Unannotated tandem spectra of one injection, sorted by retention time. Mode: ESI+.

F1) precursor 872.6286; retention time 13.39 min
short, ≤ 10 % | 255.146	293.132	316.161	414.166	415.225	559.383	757.517	834.571
medium, 10–50 % | 146.121	305.098	323.114	414.215	433.229	445.258	447.367	525.315	595.294	703.432	760.504	812.609	813.597	815.546	816.553	857.543	858.551	870.606
tall, > 50 % | 432.226	872.616

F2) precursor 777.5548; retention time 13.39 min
short, ≤ 10 % | 122.062	132.965	172.834	217.100	245.087	249.078	495.294	523.284	523.331	552.285	605.393	664.399	665.412	666.413	773.629	774.503	774.565	775.451
medium, 10–50 % | 146.115	267.084	285.093	519.342	663.401	717.527	774.659	775.533
tall, > 50 % | 777.543

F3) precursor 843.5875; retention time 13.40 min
short, ≤ 10 % | 577.308	595.323	797.572	799.551	800.556	801.556	825.566	826.567	827.570	841.689
tall, > 50 % | 843.578

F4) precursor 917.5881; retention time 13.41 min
short, ≤ 10 % | 479.242	480.249	508.283	547.237	550.269	563.230	579.260	580.269	606.244	607.252	608.254	621.267	622.275	638.267	640.280	641.287	831.571	832.579	833.591	858.553	885.549	915.551
medium, 10–50 % | 553.272	639.280	830.567
tall, > 50 % | 551.265	552.270	917.579

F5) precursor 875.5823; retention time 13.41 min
short, ≤ 10 % | 231.100	241.083	255.140	256.156	287.089	324.113	360.236	406.211	414.213	434.234	559.377	760.482	812.591	813.597	816.552	833.558	871.622
medium, 10–50 % | 259.096	305.102	323.111	433.232	815.553	857.557	858.561	872.621	873.620
tall, > 50 % | 432.230	875.574

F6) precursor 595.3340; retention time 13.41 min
short, ≤ 10 % | 122.099	150.132	199.115	297.155	311.259	414.216	483.550	495.319	508.250	524.292	537.275	549.323	550.321	552.307	553.296	562.289	576.501	579.313	581.313	592.518	593.461	593.529	593.570
medium, 10–50 % | 146.119	551.299	577.312	578.313
tall, > 50 % | 595.328

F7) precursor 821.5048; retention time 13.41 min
short, ≤ 10 % | 133.112	146.118	338.155	543.286	544.279	557.295	563.372	563.499	584.267	600.150	616.295	619.321	800.516	817.678	819.547
medium, 10–50 % | 556.310	573.289	581.288	599.294	600.302	617.315	618.307	817.553	818.565	819.598
tall, > 50 % | 821.499

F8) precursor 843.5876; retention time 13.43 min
short, ≤ 10 % | 279.083	577.315	595.332	596.329	799.553	800.553	801.555	815.578	825.566	826.572	827.573	828.581	841.688
tall, > 50 % | 843.580

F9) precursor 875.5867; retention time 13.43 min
short, ≤ 10 % | 249.116	259.097	277.106	279.120	285.167	287.089	306.106	324.111	379.169	414.210	433.228	493.259	501.335	559.393	700.475	755.561	761.501	763.459	813.601	816.567	857.568
medium, 10–50 % | 305.101	323.113	432.230	815.560	872.622	873.626
tall, > 50 % | 875.583

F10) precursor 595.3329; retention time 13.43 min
short, ≤ 10 % | 118.124	122.097	136.114	147.089	147.120	150.126	158.092	464.246	475.281	523.302	536.288	549.323	550.513	551.438	567.324	580.537	592.637	593.586
medium, 10–50 % | 146.117	463.259	551.296	552.306	553.329	577.318	578.321	592.577	593.458
tall, > 50 % | 595.326

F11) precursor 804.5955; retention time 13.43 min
short, ≤ 10 % | 508.277	521.298	522.299	524.283	524.362	525.284	526.290	550.304	551.299	552.304	553.310	554.317	566.289	567.337	568.332	577.317	579.322	594.321	598.337	599.342	782.507
medium, 10–50 % | 578.324	595.327	597.334	802.523
tall, > 50 % | 596.332	800.520	801.523

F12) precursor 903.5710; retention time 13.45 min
short, ≤ 10 % | 146.113	489.229	491.205	519.236	531.237	551.224	552.242	564.241	566.251	574.217	576.240	581.259	591.267	627.250	885.557	886.552	901.553
medium, 10–50 % | 547.235	548.239	565.247	575.232	608.260	609.263	624.257	626.269
tall, > 50 % | 607.256	625.263	903.564

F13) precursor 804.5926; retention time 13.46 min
short, ≤ 10 % | 146.116	286.319	418.210	437.232	510.262	526.289	527.286	550.326	553.316	577.312	578.253	579.328	594.318	599.341	802.648
medium, 10–50 % | 524.282	525.287	551.297	552.307	578.326	595.327	597.335	598.338	802.528	804.586
tall, > 50 % | 596.333	800.518	801.522

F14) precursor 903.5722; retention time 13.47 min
short, ≤ 10 % | 146.113	492.265	530.223	531.236	532.236	549.241	552.232	564.237	566.247	576.231	577.243	592.253	610.263	627.270	901.548
medium, 10–50 % | 547.234	548.237	565.244	575.225	591.257	609.267	624.254	625.266	626.265	885.549
tall, > 50 % | 607.255	608.257	903.561

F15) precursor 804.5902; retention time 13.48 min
short, ≤ 10 % | 121.099	359.206	594.318	782.487	800.644	801.454	802.382	802.913
medium, 10–50 % | 146.116	438.237	500.422	509.248	510.263	524.267	526.285	533.353	578.320	595.318	596.331	597.335	800.509	800.716	801.522	801.636	802.537	802.600
tall, > 50 % | 525.282	804.584

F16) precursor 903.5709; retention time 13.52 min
short, ≤ 10 % | 566.247	627.261	886.548	901.646
medium, 10–50 % | 531.238	532.239	547.230	548.231	549.246	550.248	560.228	564.233	565.242	575.226	592.258	593.260	609.262	610.269	624.256	626.263	883.537	884.529	885.545	901.539
tall, > 50 % | 591.257	607.251	608.255	625.260

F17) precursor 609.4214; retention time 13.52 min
medium, 10–50 % | 128.104	136.110	148.114	162.117	204.137	325.205	332.243	441.227	501.871	515.433	561.306	565.448	569.477	571.476	591.555	606.473	606.539	606.576	607.389	607.494	607.591
tall, > 50 % | 146.116	607.461

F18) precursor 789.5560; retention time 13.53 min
medium, 10–50 % | 128.106	146.116	280.089	435.158	479.302	505.270	548.389	563.317	566.305	567.361	619.398	674.454	678.432	729.534	747.513	769.508	785.567	786.055	787.282	787.510
tall, > 50 % | 279.081	677.417	786.577	787.583

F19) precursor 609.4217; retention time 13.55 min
short, ≤ 10 % | 570.455
medium, 10–50 % | 122.096	147.115	161.108	162.110	164.122	172.111	188.126	215.006	314.160	326.295	369.206	369.264	441.225	487.389	566.380	571.497	590.510	605.219	606.438	606.483	606.589	607.310	607.427	607.466	607.503	607.591
tall, > 50 % | 146.118

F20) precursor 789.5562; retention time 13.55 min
short, ≤ 10 % | 146.119	180.782	207.097	215.064	217.078	235.093	251.094	261.072	262.073	280.090	297.094	307.207	353.152	505.264	577.404	617.392	674.457	678.415	729.519	730.536	743.477	786.658	787.507
medium, 10–50 % | 279.087	677.417	786.581	787.578
tall, > 50 % | 789.547

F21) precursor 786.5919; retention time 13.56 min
medium, 10–50 % | 122.101	146.116	178.102	203.062	207.101	233.077	235.094	241.111	280.085	281.099	297.092	499.327	505.266	505.425	545.314	563.332	565.285	617.402	674.454	675.462	677.416	678.430	729.521	730.532	731.538	784.578
tall, > 50 % | 279.086	786.582

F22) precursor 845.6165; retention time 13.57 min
medium, 10–50 % | 62.905	128.106	129.054	261.080	279.085	291.193	297.097	413.367	486.324	570.270	585.444	586.446	587.461	674.448	732.475	733.474	734.529	783.584	784.592	785.598	786.572	841.547	841.698	842.585	842.645	842.686	843.465
tall, > 50 % | 843.592

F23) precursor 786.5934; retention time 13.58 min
medium, 10–50 % | 187.074	189.088	207.101	208.104	217.086	235.096	251.092	261.075	262.085	269.102	280.088	297.097	298.099	305.168	307.155	317.171	505.273	547.289	617.400	618.404	673.456	674.459	677.419	678.430	730.519	784.568
tall, > 50 % | 279.086	729.524

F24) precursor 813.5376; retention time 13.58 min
short, ≤ 10 % | 128.105	146.119	163.071	273.150	279.088	285.860	413.376	418.263	593.302	595.317	756.600	769.499	770.494	773.537	789.557	795.508	795.560	809.505	810.510	811.464	811.534	811.617
tall, > 50 % | 813.528

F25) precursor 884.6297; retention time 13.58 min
medium, 10–50 % | 135.043	310.141	374.156	433.310	437.380	515.227	532.263	559.224	600.348	601.442	611.310	880.586	882.534
tall, > 50 % | 146.117	256.172	328.157	377.184	473.383	591.265	592.263	593.257	609.271	610.271	712.464	824.583	826.596	881.624	882.575

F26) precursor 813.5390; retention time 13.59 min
short, ≤ 10 % | 130.159	146.118	146.166	261.075	262.135	263.086	403.240	452.178	570.437	577.344	595.329	768.499	769.527	770.515	771.516	773.544	785.529	789.566	794.840	795.515	796.521	797.576	810.517	810.764	811.517	811.623
tall, > 50 % | 813.531

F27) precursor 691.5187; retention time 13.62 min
short, ≤ 10 % | 161.116	176.140	465.241	467.263	468.272	580.395	671.500	673.648	677.663	687.464	687.583	687.667	688.462	688.516	688.553	689.412	689.628	689.698
medium, 10–50 % | 146.117	577.381	579.386	688.680	689.506
tall, > 50 % | 691.517

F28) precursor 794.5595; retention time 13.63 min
short, ≤ 10 % | 235.092	262.178	279.085	280.086	281.093	492.061	496.350	508.293	523.266	551.319	567.299	568.282	595.328	596.325	618.405	619.415	678.429	730.540	747.531	748.510	763.552	773.538	791.729	792.095
medium, 10–50 % | 790.557	794.557
tall, > 50 % | 791.551	792.555

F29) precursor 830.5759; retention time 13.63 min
medium, 10–50 % | 229.139	235.126	245.115	479.251	523.228	529.410	549.234	551.277	553.279	554.288	581.294	827.888	828.436	828.672	828.713
tall, > 50 % | 552.270	830.565

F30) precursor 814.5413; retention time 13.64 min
short, ≤ 10 % | 494.296	536.302	596.353	811.502	811.582	812.092
medium, 10–50 % | 146.116	356.234	495.307	535.282	608.336	609.343	610.348	611.359	794.708	796.528	812.515
tall, > 50 % | 814.536

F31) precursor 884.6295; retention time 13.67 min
short, ≤ 10 % | 122.098	203.083	318.169	375.166	421.344	435.357	441.408	463.177	501.320	522.257	532.243	547.513	559.235	593.257	610.292	611.273	712.488	713.460	772.495	773.505	881.565	881.655	882.578
medium, 10–50 % | 374.160	591.258	609.282	824.599
tall, > 50 % | 884.626

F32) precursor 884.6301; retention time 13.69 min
short, ≤ 10 % | 118.125	122.098	302.176	328.155	330.178	392.172	445.257	457.363	475.414	501.313	531.237	559.240	591.268	592.258	593.265	609.273	610.279	712.482	772.506	773.511	825.614	826.617	868.550	882.583
medium, 10–50 % | 374.160	824.605	881.589
tall, > 50 % | 884.626

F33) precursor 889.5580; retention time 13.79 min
short, ≤ 10 % | 487.221	505.215	517.227	535.226	548.240	550.230	595.239	609.378	885.571	885.637	886.634	887.715
medium, 10–50 % | 533.219	534.215	549.248	559.247	562.209	591.257	592.269	594.242	608.260	610.274	611.249	612.260	887.572
tall, > 50 % | 593.241	609.272	889.555

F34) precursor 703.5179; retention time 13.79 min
short, ≤ 10 % | 118.126	122.099	136.115	159.097	479.268	481.269	558.476	592.400	688.595	700.573	700.657	701.383	701.477	701.590
medium, 10–50 % | 146.117	147.122	591.391
tall, > 50 % | 703.510

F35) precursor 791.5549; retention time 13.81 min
short, ≤ 10 % | 146.119	177.095	233.084	234.082	251.099	279.089	297.095	298.093	361.234	463.252	493.253	494.265	507.275	548.379	567.294	568.301	581.313	729.534	747.509	748.519	762.381	763.552	773.538	788.512	789.107	789.553	789.717
tall, > 50 % | 791.552

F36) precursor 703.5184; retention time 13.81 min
short, ≤ 10 % | 122.102	146.118	148.128	184.069	335.229	349.132	423.196	461.254	462.269	479.265	480.267	481.261	592.393	593.392	594.395	597.320	648.459	699.316	699.563	700.386	700.500	700.581	700.667	701.481	701.544	701.688
medium, 10–50 % | 591.389
tall, > 50 % | 703.514

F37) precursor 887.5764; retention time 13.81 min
short, ≤ 10 % | 521.257	531.245	532.241	534.223	547.232	552.244	561.218	576.234	578.253	612.258	613.260	871.550	885.616
medium, 10–50 % | 533.219	548.244	549.252	550.257	551.241	591.261	592.269	593.243	594.248	608.267	610.275	611.252	884.636
tall, > 50 % | 609.274	887.572

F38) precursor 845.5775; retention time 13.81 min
short, ≤ 10 % | 209.111	279.092	280.093	297.095	312.007	312.875	413.392	437.365	503.248	507.277	799.536	843.301
medium, 10–50 % | 566.289	567.296	568.308	569.314	827.542	841.688	842.703	843.700
tall, > 50 % | 843.581

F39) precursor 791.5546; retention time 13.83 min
short, ≤ 10 % | 122.103	128.111	136.114	146.115	205.083	233.080	251.094	279.091	450.240	507.282	508.288	535.351	564.324	567.304	570.672	581.305	582.323	674.574	720.531	747.528	748.523	763.549	788.517	788.600	788.714	789.577	789.685
tall, > 50 % | 791.555

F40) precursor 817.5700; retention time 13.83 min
short, ≤ 10 % | 146.119	535.259	657.358	786.530	814.728	815.618	815.701
medium, 10–50 % | 813.534	814.546	815.546
tall, > 50 % | 817.575

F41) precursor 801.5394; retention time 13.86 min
short, ≤ 10 % | 122.095	128.105	146.118	159.090	307.156	392.247	509.263	510.268	524.104	527.285	534.261	537.289	574.327	595.327	687.477	757.505	758.514	784.520	785.542	787.569
medium, 10–50 % | 524.271	525.287	526.293	686.461	783.522	798.587	799.587
tall, > 50 % | 801.533

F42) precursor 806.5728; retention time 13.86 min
short, ≤ 10 % | 147.093	217.102	509.256	510.260	527.292	528.345	703.502	739.552	787.554	787.628	789.536	790.655	805.039
medium, 10–50 % | 359.204	438.235	524.280	525.291	526.296	758.505	759.526	761.554	762.546	788.557	802.535	804.808
tall, > 50 % | 803.577	804.579	806.567

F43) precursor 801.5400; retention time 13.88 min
short, ≤ 10 % | 111.120	122.097	437.237	439.245	450.270	510.258	527.285	574.349	595.336	744.549	773.550	784.519
medium, 10–50 % | 146.118	438.240	509.256	524.277	526.293	686.457	757.508	758.506	761.534	783.526	787.551	788.564	798.587	799.589
tall, > 50 % | 525.288	801.532

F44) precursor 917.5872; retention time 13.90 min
short, ≤ 10 % | 465.229	480.253	504.248	521.258	522.263	551.265	553.281	554.278	567.254	608.261	638.274	799.554	843.546	844.552	858.567	859.578
medium, 10–50 % | 503.247	552.274	565.246	566.252	580.268	581.270	607.260	640.287	641.289
tall, > 50 % | 579.264	639.286	917.583

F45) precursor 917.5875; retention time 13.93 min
short, ≤ 10 % | 477.254	551.275	567.248	843.517	858.568
medium, 10–50 % | 480.254	503.249	521.260	552.275	553.285	565.243	566.250	579.263	580.269	581.289	607.256	640.287	641.290
tall, > 50 % | 639.285	917.583

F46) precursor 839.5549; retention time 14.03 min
short, ≤ 10 % | 146.086	172.111	176.143	178.156	179.156	180.174	357.692	493.259	511.298	514.486	523.279	568.380	569.288	570.307	835.559	836.561	837.556
medium, 10–50 % | 173.078	175.125	566.288	568.298
tall, > 50 % | 567.293	839.548

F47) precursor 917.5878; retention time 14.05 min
short, ≤ 10 % | 465.227	480.247	504.246	520.247	521.251	522.258	553.277	561.247	566.246	581.266	621.267	641.283	799.545	800.552	887.555
medium, 10–50 % | 503.242	552.271	565.242	580.263	606.243	607.253	608.255	640.282	885.547	886.552
tall, > 50 % | 579.259	639.281	917.576

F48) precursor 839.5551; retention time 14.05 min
short, ≤ 10 % | 122.097	172.110	174.129	175.121	176.140	178.996	283.261	390.031	479.241	493.261	494.261	495.270	521.301	523.264	524.267	539.306	540.299	549.289	567.025	567.197	568.845	569.305	570.299	837.565
medium, 10–50 % | 566.289	568.298
tall, > 50 % | 567.295	839.546

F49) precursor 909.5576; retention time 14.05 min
short, ≤ 10 % | 245.100	529.241	531.235	533.258	538.224	543.271	556.237	572.238	573.232	583.220	588.266	599.226	600.224	614.242	634.255	905.615	906.599	907.570
medium, 10–50 % | 537.223	555.242	582.213	587.258	613.239	632.251	633.253
tall, > 50 % | 581.217	631.250	909.548

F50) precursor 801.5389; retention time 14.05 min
short, ≤ 10 % | 137.108	146.121	451.270	507.267	524.267	525.290	526.288	757.489	787.573	798.675
medium, 10–50 % | 509.260	581.322
tall, > 50 % | 136.112	801.529

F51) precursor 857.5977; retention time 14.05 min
short, ≤ 10 % | 122.097	146.120	191.157	196.111	198.124	199.122	279.062	433.228	451.247	536.250	568.267	582.270	583.288	584.296	814.571	854.644	855.579	855.652
medium, 10–50 % | 589.282	813.584	839.586	854.578
tall, > 50 % | 857.590

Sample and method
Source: Cyanobacteria
Instrument: maXis
Study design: A crude extract library of field-collected marine cyanobacteria from Panama and the Red Sea, profiled by LC-MS/MS for natural product discovery. Each run is a different field collection, with no designed comparison between groups.
Preparation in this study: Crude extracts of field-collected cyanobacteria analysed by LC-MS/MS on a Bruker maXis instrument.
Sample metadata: method: maXis LC-MS/MS; material: field-collected marine cyanobacteria crude extract
Data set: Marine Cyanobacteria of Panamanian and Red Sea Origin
